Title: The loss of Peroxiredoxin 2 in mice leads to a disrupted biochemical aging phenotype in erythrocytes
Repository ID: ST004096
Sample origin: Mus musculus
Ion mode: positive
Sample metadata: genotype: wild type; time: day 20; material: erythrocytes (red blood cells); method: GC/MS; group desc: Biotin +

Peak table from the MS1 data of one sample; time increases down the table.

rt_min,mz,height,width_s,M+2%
12.41,103.0,6.4e4,1,-
12.41,131.1,6.1e4,3,-
12.41,76.0,6.3e4,2,-
12.41,190.2,5.9e4,2,-
12.42,206.3,9.9e4,5,-
12.43,146.8,1.8e5,1,-
12.44,209.1,1.2e5,6,-
12.45,135.2,6.5e4,2,-
12.46,221.2,7.3e4,3,-
12.46,300.2,6.1e4,2,-
12.47,281.2,1.7e5,3,-
12.48,298.8,6.9e4,3,-
12.48,77.1,8.4e4,2,-
12.49,146.2,7.6e4,2,-
12.49,128.9,8.6e4,3,-
12.50,299.1,1.6e5,2,-
12.50,387.2,9.1e4,1,-
12.50,315.1,7.1e4,1,-
12.50,129.2,6.5e4,1,-
12.50,204.2,1.9e5,2,-
12.50,217.2,1.3e5,2,-
12.50,205.2,9.9e4,2,-
12.51,191.1,1.1e5,4,-
12.52,72.3,8.4e4,5,-
12.53,280.8,7.3e4,2,-
12.54,283.3,6.9e4,1,-
12.56,206.2,2.8e5,2,-
12.56,104.0,1.9e5,1,-
12.56,122.1,1.9e5,1,-
12.56,149.9,1.7e5,1,-
12.56,55.3,1.6e5,2,-
12.56,76.1,1.5e5,1,-
12.56,96.1,1.0e5,1,-
12.56,193.1,8.1e4,4,-
12.57,74.2,2.3e5,3,-
12.57,129.1,2.3e5,2,-
12.57,146.6,2.1e5,2,-
12.57,205.2,1.8e5,2,-
12.57,123.1,1.8e5,1,-
12.57,132.1,1.7e5,2,-
12.57,56.1,1.7e5,1,-
12.57,65.1,1.7e5,1,-
12.57,388.2,1.2e5,1,-
12.57,69.0,1.2e5,3,-
12.57,357.1,1.0e5,1,23
12.57,135.2,8.7e4,1,-
12.57,305.3,8.5e4,1,-
12.57,123.9,8.0e4,1,-
12.57,315.2,7.6e4,2,-
12.57,71.2,7.6e4,3,-
12.57,211.1,6.4e4,2,-
12.57,111.2,6.1e4,1,-
12.57,101.0,6.1e4,1,-
12.57,384.4,6.0e4,1,-
12.57,264.8,6.0e4,2,-
12.57,217.2,2.7e5,1,8
12.57,387.2,2.5e5,2,-
12.57,191.2,1.5e5,1,-
12.57,57.1,1.1e5,1,-
12.57,203.4,9.7e4,2,-
12.57,70.1,9.7e4,1,-
12.57,83.1,9.0e4,2,-
12.57,131.3,8.7e4,2,-
12.57,298.3,7.9e4,1,-
12.57,265.2,7.0e4,3,-
12.57,190.4,6.5e4,2,-
12.58,133.1,1.9e5,2,-
12.58,119.1,1.5e5,2,-
12.58,72.1,1.5e5,3,-
12.58,146.2,9.6e4,3,-
12.58,69.2,8.8e4,3,-
12.58,175.1,7.6e4,2,-
12.58,145.2,7.2e4,3,-
12.58,97.0,6.9e4,2,-
12.58,115.2,6.0e4,2,-
12.59,55.1,2.4e5,3,-
12.59,77.1,1.9e5,1,-
12.59,78.1,1.6e5,1,-
12.59,105.1,1.3e5,2,-
12.59,95.1,1.3e5,1,-
12.59,94.1,1.2e5,1,-
12.59,120.1,1.1e5,1,-
12.59,92.1,9.6e4,1,-
12.59,107.1,7.5e4,1,-
12.59,68.1,7.4e4,2,-
12.59,134.2,7.4e4,2,-
12.59,66.0,7.0e4,2,-
12.59,130.2,6.2e4,3,-
12.59,118.1,6.2e4,1,-
12.59,131.0,1.5e5,1,-
12.59,81.2,1.4e5,2,-
12.59,177.2,7.5e4,1,-
12.59,54.2,7.5e4,3,-
12.59,213.3,6.5e4,1,-
12.59,121.2,6.3e4,3,-
12.61,116.2,6.5e4,3,-
12.61,205.7,7.0e4,1,-
12.61,131.3,6.7e4,1,-
12.61,206.5,1.7e5,3,-
12.62,258.2,1.4e5,1,-
